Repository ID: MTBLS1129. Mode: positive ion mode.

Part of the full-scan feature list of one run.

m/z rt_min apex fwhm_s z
151.033 0.30 2.4e4 2 1
110.008 0.31 2.1e5 1 -
128.018 0.31 1.5e5 2 -
241.999 0.31 4.8e4 2 1
123.038 0.31 4.1e4 2 -
223.987 0.31 3.0e4 1 -
112.005 0.31 2.7e4 2 -
111.008 0.31 2.6e4 2 -
147.111 0.31 1.6e5 2 -
130.085 0.32 8.5e5 1 1
315.189 0.32 1.1e5 1 -
84.080 0.32 1.1e5 1 -
337.172 0.32 5.2e4 1 -
331.165 0.32 3.8e4 1 -
527.255 0.32 1.5e5 1 -
689.325 0.32 5.2e4 1 -
169.093 0.32 4.8e4 2 -
521.238 0.32 3.7e4 1 -
605.199 0.32 2.9e4 1 -
489.121 0.32 2.9e4 1 -
353.147 0.32 2.4e4 1 -
191.077 0.33 4.5e5 1 -
443.130 0.33 3.5e5 1 -
459.102 0.33 1.8e5 1 -
427.154 0.33 1.7e5 1 -
543.230 0.33 1.4e5 1 1
375.141 0.33 8.6e4 1 1
327.052 0.33 8.4e4 1 -
359.165 0.33 8.3e4 1 -
452.091 0.33 6.3e4 2 -
178.058 0.33 4.5e4 2 -
536.218 0.33 4.4e4 1 -
429.110 0.33 4.3e4 1 -
436.116 0.33 3.8e4 1 -
529.214 0.33 3.5e4 1 -
579.105 0.33 3.5e4 1 -
679.205 0.33 3.3e4 1 -
747.194 0.33 3.1e4 1 -
511.117 0.33 3.0e4 1 -
368.128 0.33 2.9e4 1 -
695.183 0.33 2.8e4 1 -
177.060 0.33 2.8e4 1 -
611.216 0.33 2.7e4 1 -
192.077 0.33 2.5e4 1 -
207.051 0.33 4.0e5 2 1
235.056 0.33 2.3e5 2 -
216.014 0.33 2.2e5 1 1
343.028 0.33 1.9e5 1 -
359.002 0.33 1.6e5 1 1
200.040 0.33 1.3e5 2 1
471.136 0.33 4.5e4 1 -
562.966 0.33 4.2e4 1 -
374.975 0.33 3.7e4 1 -
468.066 0.33 3.5e4 1 -
546.993 0.33 3.0e4 1 -
475.079 0.33 2.9e4 1 -
251.029 0.34 1.7e5 1 1
219.083 0.34 1.3e5 2 -
231.988 0.34 1.1e5 1 -
213.074 0.34 4.7e4 2 -
197.099 0.34 3.3e4 2 -
179.089 0.34 2.5e4 2 -
196.876 0.34 2.6e4 2 -
175.119 0.35 3.0e6 2 1
158.092 0.35 1.4e5 2 -
203.052 0.35 8.0e4 1 -
296.066 0.35 2.6e4 1 -
180.902 0.35 2.4e4 2 -
104.106 0.35 2.1e6 2 1
156.076 0.35 2.4e5 2 -
110.070 0.35 1.8e5 2 1
175.357 0.35 5.8e4 1 -
258.110 0.36 1.3e5 2 1
184.072 0.36 6.8e4 2 -
198.084 0.36 2.8e4 2 -
162.113 0.36 5.0e5 2 1
130.049 0.36 4.2e5 1 1
159.076 0.36 1.7e5 1 1
291.131 0.36 1.6e5 2 -
148.060 0.36 9.7e4 2 -
276.157 0.36 4.9e4 3 -
84.042 0.36 4.8e4 1 -
241.032 0.36 3.2e4 2 -
272.125 0.36 2.8e4 3 -
118.086 0.37 8.6e4 2 1
365.107 0.37 6.4e4 2 -
219.047 0.37 2.8e4 2 -
132.077 0.37 2.1e6 2 1
203.150 0.37 3.5e5 2 1
275.162 0.37 1.0e5 2 -
98.983 0.37 8.9e4 3 -
114.065 0.37 2.7e4 2 -
90.053 0.38 1.1e5 2 1
332.097 0.38 2.7e4 2 -
116.070 0.38 3.2e5 2 1
134.116 0.38 1.1e5 2 1
244.078 0.38 3.8e4 2 -
144.101 0.39 1.5e5 1 1
228.097 0.40 3.9e4 1 -
160.131 0.40 3.9e4 1 1
172.097 0.40 3.7e4 2 -
303.167 0.40 3.3e4 1 -
282.119 0.40 2.3e4 2 -
204.123 0.41 3.0e5 2 1
130.085 0.43 4.7e4 7 -
136.929 0.44 2.4e4 9 -
177.957 0.45 1.0e5 9 -
169.034 0.46 4.2e4 4 -
113.033 0.46 3.2e4 5 -
84.959 0.52 9.7e5 1 -
298.043 0.52 1.0e5 1 -
279.094 0.52 6.2e4 2 1
316.054 0.52 3.6e4 3 -
97.990 0.52 3.4e4 1 -
202.038 0.53 3.6e4 3 -
267.059 0.54 8.6e4 2 -
263.008 0.54 6.1e4 1 -
268.060 0.54 4.9e4 1 -
196.986 0.54 4.5e4 2 -
113.036 0.54 3.1e5 1 -
124.040 0.55 9.4e5 2 1
319.009 0.55 9.8e4 1 -
219.017 0.55 6.8e4 3 1
304.958 0.55 2.8e4 3 -
472.983 0.55 2.3e4 2 -
169.037 0.56 1.3e6 2 1
204.123 0.56 4.6e5 2 1
375.011 0.56 2.0e5 2 1
174.992 0.56 7.5e4 3 -
297.014 0.56 6.7e4 2 -
252.988 0.56 5.2e4 3 -
393.021 0.56 4.0e4 2 -
152.006 0.56 2.4e4 2 -
232.119 0.56 3.9e4 3 1
356.035 0.57 3.0e4 2 -
123.055 0.57 4.5e4 2 -
133.033 0.58 8.5e5 3 1
150.059 0.58 3.4e5 3 1
337.056 0.58 6.3e4 2 1
234.012 0.59 2.3e4 3 -
324.043 0.59 2.4e4 2 1
137.047 0.60 2.0e6 3 1
159.027 0.60 1.1e5 3 1
247.141 0.60 4.1e4 3 1
119.035 0.60 2.8e4 3 -
220.999 0.60 4.6e4 3 -
113.964 0.63 2.4e4 21 1
282.119 0.66 1.3e5 2 1
150.077 0.66 4.2e4 3 -
236.992 0.68 1.0e5 4 1
343.021 0.68 7.4e4 3 1
153.330 0.68 3.6e4 3 -
172.014 0.68 3.4e4 3 2
472.058 0.68 2.6e4 3 1
288.962 0.68 2.3e4 4 -
153.041 0.68 2.5e6 4 -
136.016 0.68 1.6e5 3 -
154.040 0.68 1.2e5 3 1
130.050 0.68 9.4e4 4 -
110.036 0.68 8.8e4 3 1
320.030 0.68 8.2e4 3 1
510.008 0.68 3.3e4 3 1
366.035 0.68 3.0e4 3 1
449.072 0.68 2.9e4 3 1
472.063 0.68 2.5e4 3 1
232.013 0.69 2.3e4 4 1
248.149 0.71 3.5e4 5 1
202.180 0.75 3.6e5 3 1
110.008 0.76 2.5e4 7 1
125.987 0.78 1.0e5 8 -
214.090 0.78 5.7e4 15 -
141.959 0.78 2.8e4 14 -
143.998 0.79 8.5e4 7 1
84.960 0.79 4.0e4 8 -
267.056 0.84 3.3e4 3 -
136.076 0.84 1.8e6 4 1
165.057 0.84 1.1e6 4 1
119.051 0.84 8.2e5 3 1
123.044 0.84 7.9e5 3 1
182.083 0.84 7.5e5 4 1
147.045 0.84 6.0e5 3 1
95.051 0.84 2.0e5 3 1
401.103 0.84 1.7e5 3 1
266.033 0.84 1.3e5 4 -
118.066 0.84 6.1e4 3 -
121.064 0.84 4.7e4 3 1
582.176 0.84 4.5e4 3 1
620.123 0.84 4.2e4 3 1
499.070 0.84 2.9e4 3 1
318.000 0.84 2.8e4 4 1
91.056 0.85 2.5e5 3 1
204.064 0.85 6.3e4 4 1
351.122 0.89 3.6e4 2 1
432.237 0.90 5.5e4 2 1
301.143 0.90 3.6e4 3 1
347.149 0.90 2.8e4 3 -
319.153 0.90 2.3e4 3 -
86.097 0.90 8.8e4 3 1
132.102 0.97 1.6e5 6 -
432.239 0.97 3.1e5 3 1
